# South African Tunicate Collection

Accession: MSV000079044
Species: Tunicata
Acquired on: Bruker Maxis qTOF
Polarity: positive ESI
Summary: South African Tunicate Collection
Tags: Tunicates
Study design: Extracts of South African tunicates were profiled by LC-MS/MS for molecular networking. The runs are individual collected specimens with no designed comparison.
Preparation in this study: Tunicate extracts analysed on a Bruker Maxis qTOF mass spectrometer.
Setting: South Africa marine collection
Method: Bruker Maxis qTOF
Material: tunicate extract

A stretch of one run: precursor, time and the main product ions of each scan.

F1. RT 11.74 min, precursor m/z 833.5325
strong (>30%): 259.0977 277.1070 295.1184 829.5893 830.5829 831.5888 833.5399
medium (5-30%): 318.1712 334.1605 346.1652

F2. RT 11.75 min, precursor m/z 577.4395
strong (>30%): 577.4453
medium (5-30%): 237.1461 295.1884 575.4276
weak (<5%): 233.1579 282.2753 535.2346 535.3906 537.2372 574.3992

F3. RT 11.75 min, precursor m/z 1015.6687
strong (>30%): 955.6526 1015.6728
medium (5-30%): 324.2005 398.1953 416.2062 589.3811 650.4009 775.5455 843.5910 956.6573

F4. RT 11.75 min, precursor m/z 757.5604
strong (>30%): 712.3810 713.3832 757.5637
medium (5-30%): 307.0786 360.0349 515.3797 536.2772 645.4451 648.4058 649.4055

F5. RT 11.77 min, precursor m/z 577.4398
strong (>30%): 577.4441
medium (5-30%): 295.1882 296.1935 575.4222
weak (<5%): 189.9888 225.0728 237.1460 535.2326 535.3917 536.2361

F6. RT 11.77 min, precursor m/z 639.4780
strong (>30%): 225.0765 467.3380
medium (5-30%): 179.0709 197.0820 207.0663 226.0815 243.0880 264.1241 337.2005 355.2101

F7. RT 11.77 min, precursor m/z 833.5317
strong (>30%): 277.1062 295.1193 346.1631 364.1807 829.5936 830.5854 831.5923 833.5399
medium (5-30%): 318.1695 649.4399

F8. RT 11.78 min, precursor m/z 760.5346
strong (>30%): 122.0970 320.1490 756.5356 757.5464 758.5548
medium (5-30%): 299.0614 321.1518 346.1629 584.3936 696.5148

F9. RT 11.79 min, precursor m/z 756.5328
strong (>30%): 756.5404
medium (5-30%): 122.0954 256.1340 302.1380 320.1507 584.3936 696.5189 697.5208 711.3864 712.3811

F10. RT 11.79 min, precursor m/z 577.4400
strong (>30%): 577.4443
medium (5-30%): 161.0577 207.0664 225.0762 243.0911 295.1851 296.1881 535.4136 575.3768 575.4230

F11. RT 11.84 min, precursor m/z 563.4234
strong (>30%): 563.4313
medium (5-30%): 236.2472 450.2889 451.2942 561.4016
weak (<5%): 560.5121

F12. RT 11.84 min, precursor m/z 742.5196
strong (>30%): 251.0935 575.4302 739.5623 740.5595 742.5300
medium (5-30%): 570.3758 576.4290 632.4019 682.4983 687.4920

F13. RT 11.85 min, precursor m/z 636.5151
strong (>30%): 207.0664 225.0765 243.0880 264.1257 282.1388
medium (5-30%): 179.0715 192.1380 337.2008 355.2167 467.3395

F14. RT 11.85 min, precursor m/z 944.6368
strong (>30%): 377.1290 887.5879 941.6516 942.6462 944.6456
medium (5-30%): 359.1113 395.1437 661.4754 884.6276 888.5891

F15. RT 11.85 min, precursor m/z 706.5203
strong (>30%): 706.5293
medium (5-30%): 234.1488 290.2126 336.2195 392.2768 436.2686 448.3428 550.4126 595.4064 703.5063

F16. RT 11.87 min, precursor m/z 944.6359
strong (>30%): 377.1235 941.6412 942.6482 944.6478
medium (5-30%): 315.1184 319.1141 331.1184 333.1361 337.1309 887.5803

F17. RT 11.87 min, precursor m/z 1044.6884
strong (>30%): 1042.6798 1044.6970
medium (5-30%): 352.1908 368.1918 432.2023 454.1873 661.4645 757.5468 983.6844 984.6686

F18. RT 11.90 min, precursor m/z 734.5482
strong (>30%): 246.1493 256.1328 274.1433 302.1401 320.1491 450.2852 562.4119
medium (5-30%): 321.1573 338.1637 432.2761

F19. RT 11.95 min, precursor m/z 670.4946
strong (>30%): 558.3716 670.4995
medium (5-30%): 177.0860 193.1188 337.2360 428.2360 446.2512 447.2525 559.3765 560.3792

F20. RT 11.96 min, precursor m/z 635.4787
strong (>30%): 635.4838
medium (5-30%): 190.1253 225.0746 295.1857 337.2156 353.2339 354.2308 467.3418 593.4288 633.4559

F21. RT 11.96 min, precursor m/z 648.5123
strong (>30%): 204.1369 276.1224 294.1340
medium (5-30%): 147.1172 150.0880 174.1277 202.1252 277.1268 295.1364 406.2587

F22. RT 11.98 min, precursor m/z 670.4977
strong (>30%): 670.5000
medium (5-30%): 446.2517 558.3750 559.3786
weak (<5%): 334.1279 428.2364 429.2408 447.2524 448.2527 560.3792

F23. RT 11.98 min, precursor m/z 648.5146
strong (>30%): 202.1244 204.1394 276.1229 294.1333
medium (5-30%): 174.1259 175.1085 177.1275 205.1409 248.1231 277.1268

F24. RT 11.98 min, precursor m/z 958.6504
strong (>30%): 349.1249 956.6367 958.6534
medium (5-30%): 314.1738 350.1334 784.4885 786.5051 897.6177 898.6385 901.5997

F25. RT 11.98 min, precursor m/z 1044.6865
strong (>30%): 1042.6729 1044.6913
medium (5-30%): 369.1831 386.1976 393.1530 432.2021 984.6671 985.6700 986.6601 1040.7113

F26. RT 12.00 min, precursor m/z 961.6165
strong (>30%): 958.6636 959.6632 961.6265
medium (5-30%): 321.1375 331.1181 349.1297 350.1321 898.6442 901.5999 957.6451

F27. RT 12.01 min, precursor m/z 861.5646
strong (>30%): 861.5715
medium (5-30%): 247.0992 293.1006 311.1104 333.0959 351.1090 575.4293 801.5463 803.5568 858.6107

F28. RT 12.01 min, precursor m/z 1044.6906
strong (>30%): 1042.6832 1044.6979
medium (5-30%): 408.1823 421.2534 432.2061 435.1603 984.6729 985.6757 1040.7267 1041.7402

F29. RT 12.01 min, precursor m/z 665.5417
strong (>30%): 294.1355 446.2516 558.3809
medium (5-30%): 202.1230 204.1378 276.1238 334.1258 406.2581 407.2626 428.2398

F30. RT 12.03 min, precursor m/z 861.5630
strong (>30%): 311.1130 861.5742
medium (5-30%): 312.1233 333.0992 351.1105 575.4347 801.5560 803.5655 858.6125 859.6135
